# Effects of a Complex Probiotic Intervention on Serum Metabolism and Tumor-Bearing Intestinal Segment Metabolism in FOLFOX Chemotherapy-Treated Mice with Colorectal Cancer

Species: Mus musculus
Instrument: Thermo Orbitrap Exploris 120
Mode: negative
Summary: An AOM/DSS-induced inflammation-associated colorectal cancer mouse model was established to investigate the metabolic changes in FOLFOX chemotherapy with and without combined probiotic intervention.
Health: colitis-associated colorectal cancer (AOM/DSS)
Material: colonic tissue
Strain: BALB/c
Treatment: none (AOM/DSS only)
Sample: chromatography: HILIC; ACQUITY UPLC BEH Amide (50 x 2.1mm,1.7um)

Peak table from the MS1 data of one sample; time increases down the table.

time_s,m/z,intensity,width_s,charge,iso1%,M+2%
248,210.028,5.1e5,4,-,-,-
248,326.978,4.5e5,7,-,-,-
248,232.009,3.1e5,3,-,-,-
248,258.985,3.0e5,7,-,-,-
248,216.134,2.2e5,5,-,-,-
248,329.976,1.8e5,2,-,-,-
248,236.946,1.6e5,5,-,-,-
248,307.995,1.5e5,3,-,-,-
248,254.958,1.1e5,5,-,-,-
249,261.001,5.0e5,6,-,-,-
249,310.854,3.2e5,14,-,-,-
249,319.006,2.7e5,6,-,-,-
249,348.959,2.2e5,7,-,-,-
249,210.991,2.2e5,3,-,-,-
249,566.122,2.0e5,4,1,25,-
249,431.070,1.4e5,3,-,-,-
249,461.080,1.3e5,3,-,-,-
249,328.936,1.2e5,4,-,-,-
249,361.955,1.1e5,3,-,-,-
249,207.991,1.0e5,7,-,-,-
249,565.046,1.0e5,3,-,-,-
249,420.994,1.0e5,4,-,-,-
249,271.056,1.2e6,3,-,-,-
249,284.017,9.2e5,4,-,-,-
249,228.975,6.1e5,6,-,-,-
249,323.027,4.9e5,4,1,9,-
249,329.029,4.3e5,4,-,-,-
249,312.855,3.9e5,15,-,-,-
249,240.975,3.0e5,8,-,-,-
249,313.990,2.8e5,6,-,-,-
249,311.014,2.6e5,9,-,-,-
249,309.855,2.5e5,15,-,-,-
249,306.856,2.4e5,15,-,-,-
249,177.003,2.2e5,12,-,-,-
249,246.986,2.1e5,5,-,-,-
249,238.905,2.1e5,4,-,-,-
249,314.964,2.0e5,11,-,-,-
249,285.001,1.8e5,4,-,-,-
249,314.857,1.7e5,12,-,-,-
249,311.855,1.7e5,15,-,-,-
249,260.040,1.7e5,3,-,-,-
249,363.983,1.6e5,4,-,-,-
249,308.854,1.5e5,15,-,-,-
249,196.894,1.5e5,5,-,-,-
249,240.870,1.4e5,16,-,-,-
249,216.957,1.4e5,6,-,-,-
249,211.000,1.3e5,5,-,-,-
249,258.929,1.3e5,6,-,-,-
249,238.869,1.3e5,16,-,-,-
249,317.027,1.2e5,7,-,-,-
249,263.988,1.2e5,4,-,-,-
249,302.027,1.2e5,3,-,-,-
249,116.982,1.2e5,18,-,-,-
249,392.922,1.2e5,16,-,-,-
249,351.011,1.1e5,4,-,-,-
249,344.003,1.0e5,9,-,-,-
249,312.007,9.7e4,13,-,-,-
249,333.022,8.8e4,5,-,-,-
249,220.983,8.8e4,9,-,-,-
249,298.069,8.4e4,4,-,-,-
250,330.996,7.1e5,12,-,-,-
250,218.030,5.6e5,2,-,-,-
250,306.075,4.0e5,34,-,-,-
250,269.942,3.8e5,12,-,-,-
250,313.003,3.6e5,12,-,-,-
250,312.985,2.1e5,12,-,-,-
250,146.045,2.0e5,14,-,-,-
250,226.011,1.7e5,8,-,-,-
250,314.945,1.6e5,17,-,-,-
250,174.040,1.4e5,3,-,-,-
250,241.001,1.4e5,4,-,-,-
250,390.980,1.3e5,10,-,-,-
250,294.934,1.3e5,6,-,-,-
250,196.985,1.3e5,4,-,-,-
250,398.014,1.3e5,6,-,-,-
250,234.871,1.1e5,16,-,-,-
250,237.870,1.0e5,17,-,-,-
250,368.921,1.0e5,12,-,-,-
250,313.949,9.8e4,15,-,-,-
250,347.919,9.7e4,12,-,-,-
250,300.995,9.6e4,7,-,-,-
250,340.988,8.2e4,7,-,-,-
251,300.048,8.0e5,9,1,9,-
251,175.024,7.4e5,4,-,-,-
251,116.928,4.4e5,26,-,-,-
251,435.048,2.6e5,4,1,26,-
251,235.008,2.6e5,12,-,-,-
251,359.063,2.5e5,4,-,-,-
251,361.066,1.6e5,5,-,-,-
251,157.014,1.4e5,3,-,-,-
251,375.037,9.2e4,3,-,-,-
251,382.051,8.8e4,7,-,-,-
251,289.948,7.5e5,12,-,-,-
251,236.987,2.4e5,13,-,-,-
251,445.052,1.8e5,3,-,-,-
251,652.080,1.2e5,3,-,-,-
251,343.017,1.2e5,7,-,-,-
251,274.989,9.0e4,15,-,-,-
251,305.044,8.9e4,14,-,-,-
252,366.926,1.0e6,12,1,19,-
252,354.060,8.7e5,3,-,-,-
252,244.022,2.1e5,7,-,-,-
252,329.999,1.7e5,12,-,-,-
252,376.042,1.6e5,3,-,-,-
253,347.039,8.5e5,7,1,12,-
253,272.882,7.0e5,12,-,-,-
253,348.915,3.9e5,12,1,17,-
253,210.991,3.7e5,3,-,-,-
253,195.905,3.5e5,12,1,10,-
253,365.929,2.8e5,12,-,-,-
253,283.027,2.3e5,26,-,-,-
253,369.020,1.8e5,6,-,-,-
253,444.903,1.4e5,11,1,27,-
253,196.903,1.2e5,12,-,-,-
253,408.972,1.1e5,12,-,-,-
253,243.027,1.1e5,5,-,-,-
254,262.953,7.8e5,12,-,-,-
254,132.030,6.7e5,15,1,6,-
254,209.975,6.1e5,12,-,-,-
254,204.014,4.0e5,3,-,-,-
254,281.014,2.0e5,12,-,-,-
254,271.938,1.6e5,12,-,-,-
254,199.001,1.4e5,9,-,-,-
254,192.911,1.2e5,12,-,-,-
254,155.020,1.2e5,22,-,-,-
254,365.030,1.2e5,23,-,-,-
254,100.933,1.0e5,18,-,-,-
254,190.035,9.9e4,6,-,-,-
254,338.038,9.2e4,4,-,-,-
254,146.965,7.2e5,18,-,-,-
254,101.024,4.6e5,77,-,-,-
254,145.014,4.6e5,4,-,-,-
254,235.953,4.2e5,16,-,-,-
254,143.991,3.1e5,23,-,-,-
254,340.930,2.5e5,10,1,17,-
254,384.032,2.4e5,4,-,-,-
254,276.930,1.6e5,24,-,-,-
254,273.882,1.4e5,12,-,-,-
254,192.961,1.2e5,12,-,-,-
254,170.978,1.2e5,23,-,-,-
254,254.014,1.1e5,21,-,-,-
254,236.953,1.0e5,10,-,-,-
254,274.975,9.7e4,18,-,-,-
254,305.022,9.5e4,23,-,-,-
255,282.974,7.8e5,12,-,-,-
255,261.072,6.0e5,3,-,-,-
255,173.965,5.5e5,22,-,-,-
255,132.995,4.3e5,16,-,-,-
255,200.965,4.3e5,21,-,-,-
255,290.945,3.9e5,13,-,-,-
255,101.980,3.0e5,21,-,-,-
255,198.954,2.8e5,15,-,-,-
255,281.978,2.3e5,12,-,-,-
255,110.970,2.3e5,21,-,-,-
255,211.996,2.1e5,3,-,-,-
255,255.985,1.4e5,3,-,-,-
255,315.023,1.1e5,3,-,-,-
255,131.998,1.1e5,18,-,-,-
256,161.009,7.2e5,4,-,-,-
256,275.088,4.1e5,6,-,-,-
256,651.095,2.6e5,4,-,-,-
256,242.990,1.4e5,7,-,-,-
256,211.971,1.1e5,12,-,-,-
256,331.996,9.6e4,12,-,-,-
256,482.101,8.9e4,4,-,-,-
256,283.974,8.5e4,15,-,-,-
256,673.077,8.1e4,3,-,-,-
257,196.975,9.7e5,3,-,-,-
257,166.975,8.7e5,4,-,-,-
257,341.024,8.4e5,6,1,9,-
257,356.988,4.1e5,4,-,-,-
257,343.999,2.4e5,7,-,-,-
257,370.999,2.3e5,6,-,-,-
257,519.051,2.1e5,4,-,-,-
257,349.016,1.9e5,4,-,-,-
257,378.969,1.9e5,4,-,-,-
257,205.035,1.9e5,7,-,-,-
257,423.028,1.6e5,5,-,-,-
257,336.999,1.4e5,6,-,-,-
257,152.986,1.2e5,3,-,-,-
257,312.105,1.2e5,6,-,-,-
257,445.007,1.2e5,11,-,-,-
257,247.056,1.2e5,4,-,-,-
257,541.033,1.1e5,4,-,-,-
257,439.003,1.1e5,5,-,-,-
257,244.952,1.0e5,4,-,-,-
257,460.983,9.9e4,6,-,-,-
257,394.943,8.1e4,4,-,-,-
257,338.065,1.9e5,4,-,-,-
258,78.959,1.1e6,6,-,-,-
258,232.952,7.4e5,4,-,-,-
258,317.027,7.1e5,3,-,-,-
258,244.969,6.8e5,4,-,-,-
258,254.899,4.5e5,4,-,-,-
258,426.020,4.5e5,10,1,12,-
258,310.929,4.0e5,4,-,-,-
258,214.941,3.2e5,4,-,-,-
258,310.956,2.9e5,3,-,-,-
258,415.002,2.1e5,4,-,-,-
258,203.022,1.9e5,37,-,-,-
